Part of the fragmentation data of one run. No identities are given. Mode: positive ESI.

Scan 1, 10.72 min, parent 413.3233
107.087=4%;133.107=5%;149.027=4%;168.958=4%;177.168=4%;186.971=4%;192.968=4%;206.198=4%;243.039=4%;249.066=4%;331.255=4%;339.178=4%;341.246=4%;351.275=5%;376.316=6%;377.316=4%;408.875=4%;413.322=100%

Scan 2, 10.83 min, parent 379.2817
122.973=11%;144.935=12%;149.007=11%;155.012=11%;163.078=15%;174.992=12%;198.104=10%;203.059=12%;203.183=12%;223.044=12%;255.069=12%;292.832=12%;321.211=12%;339.222=15%;341.246=11%;355.132=10%;356.227=12%;379.283=100%

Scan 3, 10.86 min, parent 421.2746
95.088=14%;98.983=34%;109.101=16%;114.971=11%;155.012=100%;156.008=12%;164.994=15%;170.997=35%;179.012=12%;180.010=12%;185.012=15%;201.160=12%;203.014=12%;204.012=21%;205.017=20%;219.025=15%;243.070=14%;251.050=12%

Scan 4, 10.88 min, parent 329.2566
105.072=69%;117.073=34%;119.088=68%;121.103=37%;131.088=59%;133.104=100%;143.089=32%;145.104=71%;147.120=52%;157.105=33%;159.120=48%;161.136=39%;169.105=34%;173.136=61%;175.152=45%;187.152=32%;201.168=32%;329.256=57%

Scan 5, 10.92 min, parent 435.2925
94.992=14%;113.001=100%;152.139=9%;169.028=86%;170.029=11%;171.030=9%;171.125=9%;190.046=8%;197.023=8%;197.068=8%;228.152=8%;229.165=8%;264.129=9%;343.200=10%;353.304=8%;377.285=11%;379.164=8%;389.357=9%

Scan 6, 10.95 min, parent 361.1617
130.997=34%;140.982=100%;142.997=37%;146.987=36%;152.989=36%;153.990=33%;154.996=59%;164.992=35%;166.998=60%;169.008=40%;170.993=41%;181.011=58%;182.994=33%;185.008=60%;189.001=35%;211.021=50%;223.023=52%;229.031=36%

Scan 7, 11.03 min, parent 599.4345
132.013=9%;133.102=10%;228.934=8%;258.231=9%;289.092=8%;319.194=38%;321.223=8%;325.212=8%;335.031=8%;337.202=100%;338.208=18%;344.175=13%;360.230=8%;429.133=8%;437.258=10%;483.838=9%;497.315=9%;507.544=9%

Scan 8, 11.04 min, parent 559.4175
161.124=6%;168.047=5%;179.143=6%;192.918=5%;198.155=6%;199.023=6%;227.150=8%;311.186=6%;330.128=6%;334.167=9%;349.045=6%;399.334=6%;399.914=6%;419.356=6%;490.151=6%;491.207=7%;551.267=7%;559.416=100%

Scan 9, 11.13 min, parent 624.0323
393.970=3%;413.977=2%;415.973=2%;455.986=3%;475.993=3%;477.987=6%;540.006=12%;541.008=3%;558.014=6%;622.029=100%;624.035=3%

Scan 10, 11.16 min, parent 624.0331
393.970=2%;413.977=2%;455.988=3%;475.993=3%;477.988=5%;540.006=12%;558.014=4%;622.029=100%;624.030=2%

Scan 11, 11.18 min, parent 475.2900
115.965=12%;152.060=12%;209.014=16%;210.038=11%;244.172=11%;251.045=75%;252.046=17%;258.173=11%;265.850=14%;283.255=16%;307.108=100%;344.773=11%;363.173=70%;364.175=27%;365.033=11%;371.805=12%;378.427=11%;472.367=14%

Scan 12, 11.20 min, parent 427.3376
112.995=10%;126.989=9%;136.174=11%;160.975=9%;163.157=12%;169.025=9%;169.975=10%;177.129=12%;233.896=9%;254.076=9%;269.920=9%;313.269=10%;319.268=9%;320.968=9%;327.785=9%;333.960=9%;419.253=10%;427.339=100%

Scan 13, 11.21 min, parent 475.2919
134.978=11%;162.971=10%;175.008=15%;237.938=10%;240.166=10%;251.046=48%;252.053=10%;260.122=11%;307.106=100%;336.752=10%;341.307=14%;356.212=10%;363.168=38%;364.175=19%;420.242=10%;472.338=10%;472.390=11%;473.382=10%

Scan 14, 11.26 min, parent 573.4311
133.970=5%;147.116=5%;163.007=5%;211.105=5%;248.994=5%;279.211=6%;281.104=5%;286.984=5%;292.196=5%;301.139=5%;357.235=5%;362.240=5%;377.399=5%;388.755=5%;424.079=6%;428.388=5%;462.874=6%;573.430=100%

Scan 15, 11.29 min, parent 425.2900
123.118=12%;151.145=11%;153.019=12%;154.998=12%;174.994=12%;184.932=12%;187.012=12%;215.019=12%;313.207=12%;317.190=12%;331.217=22%;346.199=11%;353.027=11%;353.157=12%;356.013=11%;360.355=12%;423.147=11%;425.291=100%

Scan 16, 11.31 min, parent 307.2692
91.056=13%;93.071=14%;95.086=100%;107.087=19%;109.103=64%;119.087=13%;121.102=43%;123.120=21%;131.087=41%;133.102=24%;135.119=24%;145.104=37%;147.119=32%;149.136=32%;159.118=26%;173.135=26%;187.150=16%;307.268=27%

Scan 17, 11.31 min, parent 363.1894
131.003=34%;139.007=30%;143.000=37%;144.995=30%;148.991=28%;151.005=32%;155.003=46%;157.017=56%;164.998=28%;170.999=52%;174.992=64%;184.989=40%;185.012=43%;189.008=100%;191.040=35%;199.004=52%;211.032=64%;212.036=28%

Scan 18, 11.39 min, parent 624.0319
331.952=2%;393.970=2%;413.974=2%;415.972=2%;455.987=3%;475.994=3%;477.989=5%;540.005=12%;541.007=2%;558.014=4%;622.029=100%;624.035=2%

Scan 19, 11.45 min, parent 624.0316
393.970=3%;413.974=3%;415.970=2%;455.987=3%;475.992=3%;477.988=5%;540.005=13%;558.016=4%;622.028=100%;624.034=3%

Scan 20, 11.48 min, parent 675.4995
129.101=6%;182.081=7%;211.099=6%;243.095=6%;273.120=7%;283.128=6%;328.166=8%;340.109=7%;352.900=7%;354.870=7%;366.132=6%;381.297=8%;404.718=8%;407.221=6%;420.928=7%;469.319=6%;507.276=6%;675.500=100%

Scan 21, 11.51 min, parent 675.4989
95.085=8%;133.088=8%;184.079=12%;184.878=8%;190.905=8%;211.076=8%;249.054=7%;267.093=8%;272.158=8%;274.083=7%;319.222=8%;321.237=10%;365.938=9%;380.243=7%;401.123=9%;485.909=8%;622.047=7%;675.501=100%

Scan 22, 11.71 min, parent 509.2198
95.085=5%;129.056=6%;159.009=5%;181.052=5%;192.990=7%;207.986=6%;262.877=5%;264.950=6%;278.959=8%;295.187=5%;301.135=5%;348.054=5%;369.330=6%;395.349=7%;426.801=6%;434.701=7%;507.333=11%;509.219=100%

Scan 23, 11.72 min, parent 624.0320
331.952=2%;393.969=5%;413.974=3%;415.973=2%;455.987=3%;475.994=4%;477.989=5%;540.006=12%;558.016=5%;622.029=100%;624.034=2%

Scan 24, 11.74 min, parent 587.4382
93.901=5%;151.028=7%;196.008=5%;197.050=5%;242.273=5%;243.054=5%;248.209=5%;272.137=6%;299.134=20%;300.136=11%;301.217=7%;303.917=6%;403.005=6%;475.981=6%;478.058=5%;496.074=6%;559.025=5%;587.435=100%

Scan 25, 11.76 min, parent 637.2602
147.106=11%;159.068=4%;189.149=6%;239.031=8%;295.090=5%;336.999=39%;337.999=7%;393.058=54%;394.062=9%;469.088=8%;525.141=33%;525.269=4%;526.148=23%;526.210=4%;581.203=100%;582.206=48%;583.205=5%;637.261=32%

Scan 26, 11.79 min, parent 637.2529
147.104=11%;227.028=3%;239.026=6%;283.085=3%;295.085=5%;336.996=49%;338.000=6%;355.004=3%;393.054=45%;394.061=9%;469.080=8%;470.080=3%;525.137=38%;526.139=11%;581.195=100%;582.198=40%;583.200=6%;637.252=30%

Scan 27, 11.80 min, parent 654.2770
147.106=8%;333.142=10%;336.997=18%;393.054=13%;400.362=7%;469.074=12%;470.078=8%;521.107=8%;525.134=52%;526.141=9%;581.195=100%;581.265=12%;582.188=40%;583.201=13%;583.302=8%;637.253=79%;638.253=39%;639.260=16%

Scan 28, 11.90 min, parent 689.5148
134.104=7%;166.985=9%;223.186=8%;249.142=7%;340.197=7%;349.157=8%;360.162=7%;392.972=7%;403.180=6%;408.197=6%;417.201=7%;425.269=7%;473.674=7%;530.685=7%;551.305=7%;606.979=7%;623.113=6%;689.515=100%

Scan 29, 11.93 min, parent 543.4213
164.044=11%;170.995=10%;185.891=8%;192.149=8%;193.122=9%;231.041=9%;247.135=8%;260.138=9%;260.937=10%;267.275=10%;289.802=9%;369.781=9%;386.153=8%;409.237=11%;420.272=11%;432.715=9%;478.335=16%;543.423=100%

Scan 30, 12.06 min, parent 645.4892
110.074=7%;149.131=5%;155.098=6%;168.042=7%;189.162=6%;197.048=5%;301.159=5%;332.267=6%;341.250=6%;347.765=5%;362.838=5%;371.943=5%;465.267=6%;472.312=5%;520.668=5%;530.195=5%;550.358=5%;645.487=100%

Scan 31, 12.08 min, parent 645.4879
168.101=8%;182.975=7%;185.070=7%;200.999=6%;214.014=6%;320.142=6%;399.182=7%;413.123=7%;419.271=6%;425.488=6%;438.085=7%;457.739=6%;478.205=7%;480.098=7%;579.122=6%;616.038=8%;643.568=6%;645.490=100%

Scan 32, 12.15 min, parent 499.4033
110.069=9%;155.103=12%;166.987=10%;184.077=11%;211.050=11%;282.968=9%;290.995=8%;307.886=9%;341.243=9%;360.258=9%;376.771=8%;393.080=8%;403.673=8%;436.408=8%;447.368=8%;486.682=10%;497.337=8%;499.402=100%

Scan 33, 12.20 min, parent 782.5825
146.985=60%;172.828=3%;184.077=100%;185.079=3%;204.031=3%;206.060=4%;389.311=3%;577.533=13%;578.535=12%;579.537=4%;597.510=3%;598.497=5%;599.517=23%;600.518=12%;723.507=34%;724.507=12%;780.567=3%;782.581=39%

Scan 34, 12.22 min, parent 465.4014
169.043=23%;173.017=15%;174.989=14%;184.990=14%;187.011=10%;189.008=12%;189.027=16%;199.002=10%;199.034=13%;213.046=10%;260.112=10%;325.160=10%;341.206=18%;343.195=10%;359.219=18%;377.225=22%;379.223=11%;465.401=100%

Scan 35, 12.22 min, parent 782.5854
121.108=7%;146.984=59%;147.987=6%;174.064=5%;184.077=100%;239.244=6%;329.259=5%;467.266=7%;503.383=6%;577.527=26%;578.532=8%;599.513=29%;600.517=20%;601.521=6%;721.483=7%;723.507=44%;724.515=9%;782.584=50%

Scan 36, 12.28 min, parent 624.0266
331.948=2%;393.966=3%;415.966=3%;455.979=4%;475.987=2%;477.984=5%;540.000=12%;558.011=5%;622.023=100%;624.029=3%

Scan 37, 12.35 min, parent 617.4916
212.923=11%;274.944=11%;285.955=10%;289.946=11%;309.951=11%;321.258=11%;331.970=16%;337.246=10%;339.264=13%;373.982=12%;393.983=16%;415.975=10%;476.005=23%;478.005=30%;540.023=78%;558.030=38%;615.471=16%;617.492=100%

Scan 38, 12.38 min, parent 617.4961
125.994=11%;265.958=7%;267.952=8%;289.953=10%;337.246=8%;339.264=30%;349.984=12%;395.978=10%;396.963=9%;411.990=9%;415.988=19%;456.007=9%;476.012=13%;478.001=20%;540.027=55%;558.033=18%;615.478=7%;617.496=100%

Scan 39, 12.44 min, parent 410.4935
116.973=7%;132.091=7%;144.984=7%;154.951=8%;163.023=7%;168.960=7%;174.001=7%;175.001=7%;178.987=8%;184.087=8%;184.991=8%;199.901=7%;214.268=11%;242.295=14%;247.214=8%;283.187=8%;355.244=10%;410.494=100%

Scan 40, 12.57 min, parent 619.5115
125.995=10%;289.955=11%;329.970=9%;331.966=11%;339.264=10%;351.973=8%;353.968=13%;393.986=30%;413.994=26%;415.987=24%;456.002=25%;457.998=13%;476.014=20%;478.006=35%;540.027=100%;541.033=13%;558.039=45%;619.514=17%

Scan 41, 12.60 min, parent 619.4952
269.938=5%;289.948=6%;290.930=6%;331.959=13%;339.256=12%;351.964=11%;393.978=17%;413.985=13%;415.980=14%;455.993=25%;457.991=6%;475.999=18%;477.997=38%;540.013=100%;541.016=9%;558.025=27%;617.479=5%;619.502=7%

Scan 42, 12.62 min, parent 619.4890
269.936=9%;287.951=7%;289.945=7%;331.955=16%;339.253=12%;351.959=7%;393.968=24%;411.980=7%;413.974=10%;415.972=21%;455.985=23%;475.993=29%;477.991=42%;540.006=100%;541.005=9%;558.016=33%;617.474=7%;619.489=10%

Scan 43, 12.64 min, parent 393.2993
97.067=7%;116.974=7%;143.000=7%;146.996=7%;149.020=8%;154.970=7%;155.015=6%;158.995=10%;159.030=6%;161.017=7%;170.993=9%;174.990=21%;189.007=11%;257.789=7%;281.176=16%;348.183=6%;354.292=7%;393.297=100%

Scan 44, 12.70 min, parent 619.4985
269.942=9%;287.954=9%;289.949=11%;331.958=13%;339.255=47%;340.256=11%;351.966=9%;353.960=11%;393.975=24%;413.980=12%;415.980=15%;455.993=27%;457.986=11%;476.001=19%;477.995=49%;540.014=100%;558.024=30%;619.499=46%

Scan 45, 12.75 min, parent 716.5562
252.265=25%;253.268=4%;254.245=4%;264.265=100%;265.267=22%;266.272=3%;272.254=5%;282.274=11%;283.279=5%;506.485=9%;507.488=3%;518.484=26%;519.487=11%;520.500=6%;536.496=14%;537.498=7%;698.545=7%;699.548=3%

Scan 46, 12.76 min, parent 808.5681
107.084=5%;146.979=16%;184.071=100%;185.073=8%;249.254=5%;256.124=5%;267.272=5%;317.066=5%;394.300=5%;603.524=7%;604.528=5%;625.505=25%;627.503=5%;738.520=6%;749.493=19%;750.492=6%;772.457=6%;808.572=27%

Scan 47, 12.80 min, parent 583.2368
162.907=10%;191.025=5%;191.075=5%;237.220=7%;252.787=6%;279.912=6%;305.100=6%;329.239=7%;361.161=6%;380.800=5%;391.168=5%;410.045=5%;421.250=6%;456.386=5%;507.355=6%;542.842=5%;558.014=7%;583.237=100%

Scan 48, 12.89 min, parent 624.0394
393.975=4%;415.978=2%;455.994=3%;475.997=4%;477.995=5%;540.011=18%;541.015=2%;558.022=6%;622.037=100%;624.041=3%

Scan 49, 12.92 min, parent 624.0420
393.975=3%;413.985=3%;415.978=3%;455.993=4%;476.002=4%;477.997=6%;540.015=16%;558.028=6%;622.039=100%;624.043=3%

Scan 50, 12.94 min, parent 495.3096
149.127=13%;155.974=13%;168.046=13%;184.077=16%;184.890=24%;199.898=15%;205.119=15%;206.048=13%;214.890=14%;243.069=13%;290.977=17%;298.966=15%;303.984=14%;351.024=14%;387.010=13%;441.814=13%;482.350=14%;495.307=100%

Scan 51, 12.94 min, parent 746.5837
125.004=7%;135.123=12%;150.141=6%;184.077=54%;185.080=8%;247.245=10%;265.265=14%;308.303=6%;339.303=7%;375.290=6%;499.962=6%;558.030=6%;569.983=6%;603.539=10%;605.562=100%;606.565=44%;607.565=7%;743.594=7%

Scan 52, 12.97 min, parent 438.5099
142.920=10%;153.019=10%;153.092=11%;154.014=9%;164.998=9%;189.006=9%;189.163=11%;199.041=10%;211.031=9%;242.288=13%;243.301=9%;266.104=11%;268.933=11%;279.974=9%;331.181=9%;394.404=9%;398.075=10%;438.508=100%

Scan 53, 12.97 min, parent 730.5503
106.043=3%;125.001=8%;149.134=4%;174.055=3%;177.087=3%;184.076=100%;184.893=3%;194.155=3%;247.248=3%;296.297=3%;339.292=5%;349.237=3%;370.809=4%;388.876=3%;393.296=5%;532.514=3%;669.534=3%;730.540=5%

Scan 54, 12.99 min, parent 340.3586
100.077=8%;107.090=8%;125.099=9%;135.124=9%;149.135=8%;151.110=8%;156.160=7%;161.989=6%;172.169=7%;189.003=7%;211.890=9%;214.118=6%;238.820=7%;249.118=7%;256.268=9%;270.209=7%;296.149=6%;340.359=100%

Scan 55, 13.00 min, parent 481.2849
111.120=9%;167.163=7%;174.132=7%;184.894=7%;204.215=7%;217.241=7%;224.243=6%;264.273=11%;282.280=12%;286.932=7%;341.311=7%;342.325=8%;343.216=7%;371.145=6%;387.794=7%;438.413=6%;478.365=8%;481.284=100%

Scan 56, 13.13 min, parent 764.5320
110.107=5%;123.119=8%;143.093=6%;173.136=9%;184.076=100%;185.081=19%;186.080=7%;215.142=5%;239.242=8%;244.179=5%;354.279=7%;385.288=5%;606.540=5%;623.514=49%;623.640=5%;624.513=14%;625.530=7%;764.535=7%

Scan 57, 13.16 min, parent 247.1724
95.091=9%;107.061=7%;112.058=9%;121.066=10%;124.089=100%;125.094=24%;135.971=9%;147.086=6%;148.088=18%;149.088=9%;166.127=7%;173.090=8%;174.041=9%;189.116=9%;191.066=8%;215.138=9%;227.105=7%;247.175=8%

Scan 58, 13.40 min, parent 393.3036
87.079=2%;106.064=3%;134.099=100%;135.101=5%;159.182=2%;186.013=2%;206.119=2%;231.795=3%;246.833=2%;281.220=3%;308.246=3%;322.257=8%;322.311=2%;323.265=30%;324.269=9%;362.863=2%;378.856=2%;393.305=16%

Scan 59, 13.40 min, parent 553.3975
77.978=3%;179.905=3%;252.275=2%;263.201=7%;264.268=4%;312.174=5%;313.186=100%;313.245=3%;313.898=3%;314.189=19%;315.184=7%;316.193=4%;385.181=2%;443.837=2%;550.640=3%;551.367=2%;551.633=5%;553.399=42%

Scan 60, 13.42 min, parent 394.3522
134.098=16%;135.101=1%;322.256=2%;323.263=3%;324.266=1%;394.352=100%

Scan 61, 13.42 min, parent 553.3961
166.086=3%;173.146=3%;188.073=3%;201.033=3%;243.219=3%;263.201=13%;300.294=3%;312.176=4%;313.184=100%;314.187=22%;315.183=6%;316.185=3%;354.994=3%;482.739=3%;497.272=3%;550.639=7%;551.631=5%;553.395=59%

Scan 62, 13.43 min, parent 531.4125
105.003=100%;106.005=24%;128.057=35%;149.140=36%;158.968=28%;166.094=35%;179.041=24%;247.069=26%;255.180=24%;293.200=28%;294.942=26%;305.147=36%;305.275=29%;346.274=35%;360.223=25%;372.669=28%;388.172=25%;413.181=25%

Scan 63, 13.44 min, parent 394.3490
94.061=1%;106.069=1%;107.070=1%;134.097=20%;135.101=1%;210.131=1%;282.223=1%;322.253=4%;323.260=4%;324.265=1%;394.349=100%

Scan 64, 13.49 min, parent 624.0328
287.948=2%;289.943=2%;331.953=3%;393.970=5%;413.974=2%;415.971=3%;455.986=4%;475.992=4%;477.989=6%;540.006=17%;541.007=2%;558.016=6%;622.029=100%;622.107=2%;624.031=3%

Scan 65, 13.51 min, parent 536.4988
123.081=3%;149.050=3%;236.234=4%;247.245=3%;250.251=14%;252.267=3%;256.257=7%;262.251=100%;262.300=4%;262.727=3%;263.254=28%;264.264=16%;265.271=4%;280.261=23%;281.264=8%;282.275=4%;488.483=3%;518.486=5%

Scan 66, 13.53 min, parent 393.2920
116.970=13%;118.036=15%;123.082=15%;134.094=100%;149.017=13%;155.039=22%;157.003=14%;158.961=14%;170.991=22%;184.890=13%;224.052=14%;281.170=17%;322.253=24%;323.250=20%;324.261=16%;384.475=14%;391.288=16%;393.290=70%

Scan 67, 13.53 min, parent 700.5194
95.083=7%;165.164=6%;255.761=5%;263.236=6%;266.283=8%;279.262=19%;280.265=7%;306.279=7%;337.269=100%;338.272=20%;364.255=27%;364.357=6%;365.263=12%;559.500=10%;561.513=8%;623.364=5%;698.486=11%;698.982=6%

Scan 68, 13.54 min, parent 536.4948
49.976=7%;163.071=8%;176.157=7%;187.031=7%;209.198=7%;250.252=12%;253.274=9%;256.258=10%;262.248=100%;262.323=8%;263.254=20%;264.264=54%;265.267=8%;265.311=8%;280.262=20%;469.237=8%;518.499=11%;534.477=10%

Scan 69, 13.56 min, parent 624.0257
393.964=4%;413.967=2%;415.965=2%;455.983=4%;475.984=4%;477.981=8%;539.998=17%;541.000=2%;558.009=4%;622.021=100%;624.024=3%

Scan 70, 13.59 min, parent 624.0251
393.964=4%;413.972=3%;415.968=3%;455.981=2%;475.987=4%;477.982=6%;539.998=12%;558.007=5%;622.022=100%;624.023=3%

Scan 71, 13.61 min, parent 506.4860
123.118=10%;138.135=9%;196.082=11%;220.015=11%;247.085=11%;247.266=10%;250.249=100%;251.254=32%;262.140=10%;268.254=24%;269.291=9%;280.256=9%;284.812=9%;300.157=9%;334.891=9%;373.233=9%;419.983=12%;441.324=10%

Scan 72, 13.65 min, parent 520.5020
179.034=9%;197.080=9%;203.032=10%;236.265=9%;250.250=73%;250.777=9%;255.051=9%;256.265=9%;264.267=100%;265.266=24%;271.160=9%;282.280=12%;297.124=8%;321.183=8%;461.259=8%;475.172=8%;481.271=10%;481.336=19%

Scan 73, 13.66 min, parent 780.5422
107.880=8%;122.103=8%;137.135=9%;146.979=78%;147.985=7%;184.071=100%;185.076=10%;465.239=15%;575.495=32%;576.503=14%;597.475=50%;598.486=17%;599.485=11%;614.303=8%;721.469=23%;722.479=27%;723.492=9%;780.546=47%

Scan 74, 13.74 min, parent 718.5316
97.100=8%;98.981=7%;124.089=11%;139.119=10%;139.150=7%;163.154=9%;239.234=9%;252.269=8%;257.238=9%;266.252=9%;284.121=8%;339.286=14%;377.093=7%;577.324=8%;577.517=100%;578.525=23%;579.528=8%;716.477=13%

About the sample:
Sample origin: Homo sapiens
Instrument: maXis
Sample: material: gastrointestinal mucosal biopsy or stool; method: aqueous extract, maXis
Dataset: Human dataset
Repository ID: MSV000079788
